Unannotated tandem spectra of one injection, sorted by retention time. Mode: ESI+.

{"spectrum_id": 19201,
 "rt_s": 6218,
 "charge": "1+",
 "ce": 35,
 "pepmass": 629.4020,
 "mz_values": [275.088,441.395,458.920,558.785,610.825,611.579,612.422],
 "intensity_values": [23,100,2,21,4,7,2]}

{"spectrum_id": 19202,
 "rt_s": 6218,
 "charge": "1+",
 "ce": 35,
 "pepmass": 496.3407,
 "mz_values": [184.014,478.399],
 "intensity_values": [98,100]}

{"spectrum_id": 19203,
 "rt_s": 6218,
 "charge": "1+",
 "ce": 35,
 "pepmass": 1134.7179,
 "mz_values": [741.502,799.594,877.458,928.026,947.906,1047.147,1073.210,1116.315],
 "intensity_values": [21,69,23,44,100,36,29,38]}

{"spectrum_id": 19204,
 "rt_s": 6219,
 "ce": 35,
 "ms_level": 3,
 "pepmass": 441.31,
 "mz_values": [175.003,267.128,285.164,341.364],
 "intensity_values": [8,4,4,100]}

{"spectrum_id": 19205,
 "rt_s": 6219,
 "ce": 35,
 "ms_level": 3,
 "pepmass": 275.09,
 "mz_values": [100.771,156.801,174.996,229.090,257.114],
 "intensity_values": [4,3,100,23,62]}

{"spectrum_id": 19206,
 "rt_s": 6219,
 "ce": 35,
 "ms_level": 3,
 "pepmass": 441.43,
 "mz_values": [174.963,285.448,341.265],
 "intensity_values": [10,8,100]}

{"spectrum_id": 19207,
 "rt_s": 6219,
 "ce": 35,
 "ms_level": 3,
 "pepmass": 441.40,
 "mz_values": [169.935,175.016,267.140,285.311,341.418],
 "intensity_values": [3,7,4,3,100]}

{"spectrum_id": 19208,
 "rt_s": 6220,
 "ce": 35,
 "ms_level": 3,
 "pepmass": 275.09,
 "mz_values": [174.992,187.279,229.047,257.070],
 "intensity_values": [100,3,31,73]}

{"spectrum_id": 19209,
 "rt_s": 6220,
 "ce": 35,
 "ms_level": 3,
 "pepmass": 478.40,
 "mz_values": [165.869,181.133,283.239,419.345],
 "intensity_values": [2,3,4,100]}

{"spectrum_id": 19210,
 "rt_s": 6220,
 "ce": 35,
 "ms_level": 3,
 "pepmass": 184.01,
 "mz_values": [60.038,85.973,124.942,166.092],
 "intensity_values": [16,100,42,17]}

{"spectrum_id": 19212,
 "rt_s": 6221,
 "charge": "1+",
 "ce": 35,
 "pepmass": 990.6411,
 "mz_values": [345.281,491.750,517.961,532.825,562.429,575.807,585.834,589.604,593.427,601.121,613.650,615.663,616.651,683.038,697.429,707.064,708.038,711.502,732.750,742.828,788.070,824.707,853.676,902.521,941.173,945.961,954.922,971.908],
 "intensity_values": [31,100,67,45,45,32,72,53,75,29,41,82,60,38,47,53,35,96,65,34,43,35,37,32,89,53,29,59]}

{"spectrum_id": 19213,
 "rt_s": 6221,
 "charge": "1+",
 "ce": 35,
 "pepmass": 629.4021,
 "mz_values": [275.167,341.222,441.393,558.339,559.092,584.392,611.330,611.988],
 "intensity_values": [23,3,100,3,19,4,8,3]}

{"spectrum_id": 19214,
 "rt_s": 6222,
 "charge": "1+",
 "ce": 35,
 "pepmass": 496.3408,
 "mz_values": [184.070,478.392,479.355],
 "intensity_values": [82,100,3]}

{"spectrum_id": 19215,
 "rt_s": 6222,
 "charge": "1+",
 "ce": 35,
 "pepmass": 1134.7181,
 "mz_values": [705.595,807.467,839.448,857.066,896.543,1005.688,1007.429],
 "intensity_values": [100,48,39,47,17,34,16]}

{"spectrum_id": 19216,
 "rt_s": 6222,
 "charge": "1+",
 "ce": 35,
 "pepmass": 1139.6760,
 "mz_values": [593.280,769.445,843.456,929.813,951.784,1015.926,1023.473,1061.776,1121.862],
 "intensity_values": [27,75,30,76,100,57,43,47,30]}

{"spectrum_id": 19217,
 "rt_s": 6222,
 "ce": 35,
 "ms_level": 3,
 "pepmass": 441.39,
 "mz_values": [156.951,175.007,267.076,285.568,341.416],
 "intensity_values": [2,4,5,4,100]}

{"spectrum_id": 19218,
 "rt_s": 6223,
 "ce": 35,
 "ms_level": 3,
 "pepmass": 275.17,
 "mz_values": [156.755,175.065,229.072,257.061],
 "intensity_values": [5,100,40,82]}

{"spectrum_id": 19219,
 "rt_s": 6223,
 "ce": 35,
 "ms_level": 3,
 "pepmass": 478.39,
 "mz_values": [295.393,419.397],
 "intensity_values": [3,100]}

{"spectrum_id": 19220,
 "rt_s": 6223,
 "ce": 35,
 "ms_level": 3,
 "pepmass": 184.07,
 "mz_values": [59.961,86.028,104.173,124.914,166.131],
 "intensity_values": [3,100,3,51,4]}

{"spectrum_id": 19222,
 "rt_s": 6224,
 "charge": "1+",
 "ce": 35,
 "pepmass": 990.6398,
 "mz_values": [277.223,489.824,528.725,531.779,603.022,615.445,616.505,629.518,677.637,695.500,711.545,757.667,765.826,770.654,786.721,795.745,824.740,828.606,854.914,855.592,858.943,873.398,882.481,922.401,923.455,941.120,971.801,972.510],
 "intensity_values": [41,37,32,23,17,26,20,43,58,50,71,26,21,26,17,19,17,26,29,16,34,36,46,22,20,43,33,100]}

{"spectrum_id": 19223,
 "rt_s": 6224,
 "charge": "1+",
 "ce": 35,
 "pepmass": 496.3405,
 "mz_values": [184.066,478.396,479.304],
 "intensity_values": [90,100,4]}

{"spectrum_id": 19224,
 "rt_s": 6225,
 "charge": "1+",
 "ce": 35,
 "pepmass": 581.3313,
 "mz_values": [297.207,441.320,463.339,464.395,481.378],
 "intensity_values": [4,2,100,2,3]}

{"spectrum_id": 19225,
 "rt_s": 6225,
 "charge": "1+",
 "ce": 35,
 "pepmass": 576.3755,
 "mz_values": [275.099,276.027,441.345,442.300,458.753,558.198,558.850,559.852],
 "intensity_values": [35,4,100,53,3,4,28,16]}

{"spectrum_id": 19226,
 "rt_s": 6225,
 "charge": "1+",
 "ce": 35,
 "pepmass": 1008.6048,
 "mz_values": [485.281,515.808,567.748,582.326,635.816,648.382,684.151,709.762,729.682,878.584,890.718,922.934,958.779,990.627],
 "intensity_values": [76,21,49,70,81,90,50,85,27,33,61,33,57,100]}

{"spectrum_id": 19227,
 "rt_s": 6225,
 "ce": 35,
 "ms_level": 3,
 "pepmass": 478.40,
 "mz_values": [283.350,419.373],
 "intensity_values": [3,100]}

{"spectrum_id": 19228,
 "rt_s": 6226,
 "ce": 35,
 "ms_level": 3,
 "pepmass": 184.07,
 "mz_values": [59.880,86.037,125.068,165.990],
 "intensity_values": [16,100,16,13]}

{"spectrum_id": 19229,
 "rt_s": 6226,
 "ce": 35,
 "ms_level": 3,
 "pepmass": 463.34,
 "mz_values": [141.188],
 "intensity_values": [100]}

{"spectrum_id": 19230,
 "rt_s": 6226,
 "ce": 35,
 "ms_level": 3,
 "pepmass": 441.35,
 "mz_values": [175.093,285.310,341.361],
 "intensity_values": [8,3,100]}

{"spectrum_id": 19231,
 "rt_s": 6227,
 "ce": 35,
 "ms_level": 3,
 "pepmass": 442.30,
 "mz_values": [175.021,266.921,286.241,341.222,342.345],
 "intensity_values": [11,6,7,26,100]}

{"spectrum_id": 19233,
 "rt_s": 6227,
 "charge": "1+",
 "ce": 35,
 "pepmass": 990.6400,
 "mz_values": [459.257,473.386,502.777,531.181,549.331,589.625,612.544,627.699,659.422,683.577,707.700,710.833,711.639,715.759,727.417,787.767,827.591,828.387,831.194,843.582,854.199,860.939,874.822,886.930,912.671,953.848,961.732,971.791],
 "intensity_values": [21,21,21,40,33,34,23,29,23,42,34,35,100,23,22,26,45,40,25,25,21,27,87,52,55,28,25,57]}

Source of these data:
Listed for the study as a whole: food metagenome, blank sample
Instrument: LTQ-FT (Thermo Fisher Scientific)
This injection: food: Bread; organism: food metagenome
Dataset: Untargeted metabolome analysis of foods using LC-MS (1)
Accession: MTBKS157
